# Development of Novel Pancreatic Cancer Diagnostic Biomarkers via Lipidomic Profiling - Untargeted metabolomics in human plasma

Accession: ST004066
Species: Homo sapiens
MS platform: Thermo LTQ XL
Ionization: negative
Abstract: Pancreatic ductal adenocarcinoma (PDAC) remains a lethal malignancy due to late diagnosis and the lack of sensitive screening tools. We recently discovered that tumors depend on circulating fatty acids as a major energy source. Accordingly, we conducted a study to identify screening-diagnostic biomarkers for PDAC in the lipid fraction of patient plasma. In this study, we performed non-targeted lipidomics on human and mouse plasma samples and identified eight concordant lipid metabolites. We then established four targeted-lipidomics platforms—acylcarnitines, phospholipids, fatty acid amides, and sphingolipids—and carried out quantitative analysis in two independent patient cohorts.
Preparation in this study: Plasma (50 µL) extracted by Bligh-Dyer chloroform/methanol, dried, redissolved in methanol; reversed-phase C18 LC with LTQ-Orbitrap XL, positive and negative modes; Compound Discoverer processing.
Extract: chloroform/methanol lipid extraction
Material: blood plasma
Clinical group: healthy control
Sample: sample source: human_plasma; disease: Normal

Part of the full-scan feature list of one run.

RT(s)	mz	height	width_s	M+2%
9	91.0	2.5e5	2	-
32	91.0	2.2e5	9	-
34	250.1	4.2e4	7	-
55	91.0	2.9e5	3	-
55	250.1	5.9e4	40	-
65	187.1	5.4e4	7	-
67	91.0	1.3e5	6	-
73	187.1	4.4e4	10	-
73	201.1	3.7e4	10	-
84	160.8	8.6e5	5	-
84	162.8	8.4e5	3	-
84	156.9	1.5e5	2	-
84	144.9	1.3e5	4	-
87	150.9	2.2e6	8	-
87	152.9	2.1e6	7	-
87	94.9	2.1e6	12	-
87	268.8	1.6e6	4	-
87	92.9	1.5e6	12	-
87	210.8	1.4e6	5	-
87	270.8	1.1e6	4	-
87	266.8	1.1e6	4	-
87	208.8	1.0e6	5	-
87	154.9	7.3e5	5	-
87	212.8	6.4e5	6	-
87	284.8	5.2e5	3	-
87	166.9	3.7e5	2	-
87	108.9	3.5e5	2	-
87	96.9	3.4e5	4	-
91	278.8	4.2e5	8	-
91	218.9	5.1e5	10	-
92	215.0	3.7e6	22	-
92	162.9	4.2e5	9	-
93	220.9	5.0e5	10	-
96	103.0	2.2e6	12	-
96	187.0	1.0e6	14	-
96	105.0	7.6e5	12	-
96	170.9	5.7e5	10	-
96	228.9	5.1e5	10	-
97	179.1	2.3e6	13	-
97	225.1	2.0e6	13	-
97	209.1	6.0e5	8	-
98	113.0	2.1e6	10	-
98	217.0	1.2e6	22	-
98	238.9	3.9e5	5	-
98	181.0	3.7e5	4	-
99	199.0	2.4e5	4	-
99	216.0	2.3e5	7	-
100	157.0	7.3e5	8	-
102	89.0	7.1e5	10	-
102	269.1	1.8e6	8	-
103	147.0	6.5e5	9	-
103	201.0	3.1e5	3	-
103	149.0	2.4e5	3	-
105	167.0	7.8e5	9	-
105	187.0	6.3e5	3	-
106	266.8	2.0e5	4	-
107	152.9	5.5e5	15	-
107	150.9	5.5e5	21	-
107	210.8	3.2e5	13	-
107	91.0	2.3e5	3	-
107	270.8	2.1e5	5	-
107	108.9	1.7e5	7	-
107	154.9	1.7e5	3	-
109	367.2	1.6e6	4	-
110	129.1	6.9e5	6	-
110	244.9	1.7e5	2	-
114	164.8	1.4e5	22	-
115	369.2	1.2e6	11	-
117	336.2	1.5e5	3	-
120	160.8	4.5e5	56	-
120	162.8	4.3e5	56	-
120	91.0	1.6e5	10	-
120	195.8	1.4e5	21	-
126	197.8	1.9e5	55	-
127	242.2	4.1e5	9	-
128	278.2	2.1e5	8	-
138	91.0	2.5e5	23	-
140	410.2	5.3e6	18	-
140	420.2	3.2e6	11	-
140	412.2	1.6e6	18	-
140	374.2	4.2e5	14	-
143	239.1	1.0e6	10	-
144	297.1	1.8e5	7	-
150	369.2	1.4e5	37	-
152	344.0	5.5e5	92	-
152	154.9	1.1e5	45	-
157	210.8	1.1e5	39	-
160	293.2	1.4e6	9	-
160	329.2	1.1e6	9	-
160	331.1	3.5e5	9	-
160	351.1	1.5e5	8	-
163	191.1	2.3e5	9	-
167	291.1	2.2e5	95	-
167	335.0	1.0e5	37	-
167	164.9	8.6e4	6	-
168	208.8	7.0e4	15	-
174	164.9	7.7e4	43	-
174	129.1	6.1e4	9	-
177	187.1	8.6e4	5	-
177	313.1	7.2e4	28	-
180	421.2	1.1e5	6	-
186	267.1	3.8e5	8	-
187	213.0	6.5e4	29	-
195	265.1	6.2e5	8	-
196	297.2	4.2e5	12	-
196	322.3	1.5e5	8	-
198	103.0	2.3e5	89	-
198	105.0	7.7e4	41	-
200	233.2	1.6e5	7	-
207	215.2	7.0e4	12	-
208	175.0	6.6e4	30	-
209	309.2	1.9e5	6	-
212	311.2	1.4e6	11	5
212	322.3	1.1e5	6	-
212	369.1	9.9e4	8	-
213	173.1	8.0e4	41	-
214	353.2	1.2e5	5	-
215	243.2	7.0e4	18	-
215	239.1	3.0e5	8	-
223	391.3	5.4e6	8	3
223	427.3	3.5e6	9	-
223	429.3	1.1e6	9	-
223	454.3	2.2e5	10	-
223	449.3	2.1e5	10	-
223	459.3	1.3e5	8	-
225	325.2	1.6e6	10	-
225	437.3	1.5e5	6	-
227	293.2	5.4e5	6	-
229	113.0	3.7e5	88	-
229	241.2	8.6e4	3	-
231	250.1	6.3e5	7	-
231	376.2	9.0e4	4	-
232	343.2	7.5e4	7	-
235	337.2	1.3e5	5	-
236	339.2	1.8e6	9	4
236	313.1	6.0e5	6	-
236	277.2	1.1e5	4	-
237	323.2	3.9e5	5	-
237	315.1	2.4e5	6	-
240	381.2	5.8e4	3	-
241	297.2	6.4e4	11	-
241	229.2	9.8e4	82	-
241	303.2	7.4e4	3	-
241	175.0	4.7e4	4	-
242	321.2	1.2e5	7	-
242	417.2	5.7e4	4	-
242	181.0	4.8e4	4	-
246	243.2	1.4e5	38	-
246	449.3	2.1e5	6	-
246	257.2	1.7e5	48	-
246	162.8	8.4e4	15	-
248	586.3	1.5e5	6	-
249	512.3	3.0e5	6	-
249	502.3	8.3e4	6	-
249	160.8	7.7e4	17	-
249	498.3	7.3e4	2	-
250	473.3	7.4e5	5	-
250	321.2	6.0e4	11	-
252	187.1	5.4e4	4	-
255	378.2	2.1e5	6	-
256	538.3	2.9e5	5	-
256	335.2	6.0e4	9	-
257	269.2	6.3e4	8	-
257	327.3	5.8e4	10	-
259	271.2	2.0e5	38	-
259	297.2	5.8e4	6	-
259	341.3	5.5e4	4	-
261	249.1	3.2e5	5	-
261	612.3	1.3e5	5	-
261	388.3	1.1e5	7	-
261	524.3	2.1e5	6	-
262	588.3	2.2e5	5	-
263	500.3	2.0e5	5	-
265	564.3	1.4e6	6	5
265	476.3	3.8e5	5	-
266	554.3	1.6e5	6	-
267	201.1	5.7e4	37	-
267	285.2	2.4e5	27	-
269	379.2	3.0e5	5	-
269	369.2	2.2e5	5	-
269	371.2	7.4e4	2	-
269	333.2	8.0e4	2	-
269	187.1	6.6e4	34	-
272	321.2	1.1e5	2	-
274	590.3	8.3e4	3	-
274	566.3	7.7e4	4	-
276	532.3	6.3e4	7	-
276	540.3	3.0e6	7	-
278	452.3	2.7e5	6	-
278	480.3	4.8e4	5	-
278	542.3	1.6e5	7	-
279	530.3	2.2e5	14	-
281	339.2	6.1e4	3	-
283	297.2	1.4e5	6	-
283	187.1	6.8e4	16	-
283	243.2	6.5e4	12	-
283	566.3	9.0e5	6	-
283	313.3	2.4e5	5	-
283	173.1	1.1e5	9	-
283	478.3	1.1e5	4	-
